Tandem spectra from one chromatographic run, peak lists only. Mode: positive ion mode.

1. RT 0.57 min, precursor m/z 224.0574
109.0679   11
113.9659   7
116.0545   7
126.0597   9
136.0501   10
162.0544   100
163.0582   20
164.0362   9
172.9603   11
173.9878   9

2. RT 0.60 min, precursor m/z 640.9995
184.9763   21
204.9732   22
327.9189   35
344.0655   21
449.0085   25
497.9492   23
551.0271   22
602.0189   63
603.7804   32
640.9982   100

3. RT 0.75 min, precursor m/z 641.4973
185.0316   36
364.3641   28
401.0940   38
406.8060   44
455.9822   34
539.9932   35
562.9451   35
582.0076   42
602.0275   100
641.4981   36

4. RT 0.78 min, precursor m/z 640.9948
332.9057   43
380.7236   45
455.9696   42
492.8971   43
498.8087   66
500.0268   57
501.8602   60
540.0022   45
578.7130   55
602.0186   100

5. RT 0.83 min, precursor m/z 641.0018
204.9734   30
247.9299   30
317.9748   28
518.1507   29
525.6627   34
582.0002   38
602.0229   59
603.0336   50
637.9660   45
640.9985   100

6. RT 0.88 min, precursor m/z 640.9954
393.9691   41
395.9766   42
415.9659   39
466.0097   42
494.8802   39
592.3474   31
593.3401   34
602.0248   100
622.0284   29
640.9888   90

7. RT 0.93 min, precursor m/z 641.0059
96.8878   89
276.9514   22
501.1948   41
504.9657   26
555.3896   20
581.7247   22
602.0189   85
603.0405   28
622.0261   24
641.0032   100

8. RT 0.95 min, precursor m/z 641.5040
165.0021   20
288.9359   27
352.8708   20
496.9860   23
497.9839   24
539.9982   28
551.8879   23
557.8894   22
602.0237   100
641.4991   36

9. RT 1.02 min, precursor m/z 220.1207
86.0634   6
90.0558   49
98.0256   6
142.0892   7
172.9431   8
184.0948   14
185.0982   8
186.8808   7
202.1062   19
220.1169   100

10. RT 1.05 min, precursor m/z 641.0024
295.9391   14
354.9677   16
355.9735   14
381.3591   19
391.8669   12
425.0744   15
602.0278   64
603.0337   12
630.9955   12
641.0040   100

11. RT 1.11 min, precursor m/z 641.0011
138.9827   21
266.9753   21
278.0612   20
290.0136   20
339.2233   34
388.9178   21
519.9871   20
521.9872   25
602.0220   74
641.0096   100

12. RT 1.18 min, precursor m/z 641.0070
173.0427   26
204.9814   38
248.9139   29
268.9172   20
308.9834   19
373.9633   20
453.9952   21
518.0246   20
602.0280   94
641.0002   100

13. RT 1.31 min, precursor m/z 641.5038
277.9883   19
419.0527   21
559.9043   19
562.0113   19
576.8834   20
582.0272   42
602.0197   100
615.6874   21
637.9650   25
641.5090   63

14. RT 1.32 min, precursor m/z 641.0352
168.9731   21
229.9189   14
285.9552   17
413.9760   16
528.1949   19
593.1022   19
597.9582   14
602.0209   100
603.0012   15
603.0211   17

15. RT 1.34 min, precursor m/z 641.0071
225.9816   30
327.9324   33
455.9765   38
481.8767   25
501.9845   33
542.0056   27
561.9985   33
602.0245   96
603.0087   31
641.0063   100

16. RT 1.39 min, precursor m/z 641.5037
168.0148   41
282.9392   34
358.9589   33
371.9898   45
445.0018   51
454.0003   34
519.9843   38
599.9696   38
601.9387   47
602.0169   100

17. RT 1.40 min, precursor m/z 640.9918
176.2131   36
278.9671   43
284.9406   42
329.2576   36
495.1109   36
500.0041   39
562.0131   61
582.0177   53
602.0259   100
603.0279   65

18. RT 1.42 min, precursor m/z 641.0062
310.9344   18
329.9525   18
353.9520   19
393.9685   24
417.9695   19
445.2988   19
482.9807   29
602.0157   100
617.9609   25
637.9553   19

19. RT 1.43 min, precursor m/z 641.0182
190.9572   25
291.8724   17
435.9833   20
455.9838   18
459.9821   42
496.9906   20
521.9918   19
593.8781   27
602.0203   100
638.7711   18

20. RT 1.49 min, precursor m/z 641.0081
170.9661   15
185.9444   20
254.9246   14
331.9653   15
351.9253   25
520.0099   24
580.9614   16
602.0156   100
617.9800   16
641.0110   49

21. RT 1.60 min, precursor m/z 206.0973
117.0559   4
118.0661   12
132.0803   11
144.0764   8
146.0598   35
159.0922   6
170.0592   5
188.0704   100
188.9999   4
189.0715   4

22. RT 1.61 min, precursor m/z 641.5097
195.0557   37
225.0792   28
311.1037   35
485.1709   30
542.0092   39
560.1048   28
562.0156   31
602.0291   74
622.0529   38
641.5016   100

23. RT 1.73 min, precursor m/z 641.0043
77.1101   25
234.0173   22
301.9307   23
332.9362   20
334.9461   20
351.9481   32
364.3461   30
374.9696   23
602.0164   64
641.0073   100

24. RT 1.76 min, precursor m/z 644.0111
240.0844   3
328.9949   3
542.0032   4
543.4584   3
577.2862   4
602.0191   12
622.0367   3
641.0048   11
641.5078   5
644.0131   100

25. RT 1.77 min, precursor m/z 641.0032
125.9919   23
208.8721   18
422.9366   16
455.0336   23
543.0365   23
557.7441   17
582.0130   28
602.0395   66
637.9608   20
641.0052   100

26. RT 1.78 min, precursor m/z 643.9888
249.9724   19
297.9028   22
309.9478   21
310.9411   23
477.6606   31
569.3306   23
602.0165   100
622.0350   43
641.0056   91
641.5093   44

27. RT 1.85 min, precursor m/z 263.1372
103.0380   5
177.1585   4
216.9867   4
232.1087   3
247.9803   6
258.9328   4
261.1299   100
263.1348   26

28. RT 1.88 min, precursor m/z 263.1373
95.0502   6
157.9807   6
227.1258   6
236.9041   6
260.9460   6
261.1333   100
261.2823   4

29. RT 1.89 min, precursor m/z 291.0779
145.0164   6
151.0309   12
159.0303   6
186.0117   6
191.9648   8
207.0528   9
231.0645   8
251.0532   8
267.0591   7
289.0905   100

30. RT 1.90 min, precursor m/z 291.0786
179.0080   9
195.0555   9
195.1486   13
207.0496   11
208.9544   9
221.0712   11
249.0382   10
265.0964   13
289.0915   100
291.0786   59

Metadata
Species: Homo sapiens
Acquired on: maXis
Study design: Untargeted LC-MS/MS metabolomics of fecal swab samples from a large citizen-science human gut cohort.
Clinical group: healthy
Material: feces
Extract: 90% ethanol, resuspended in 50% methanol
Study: AmericanGut3K dataset
Keywords: Fecal
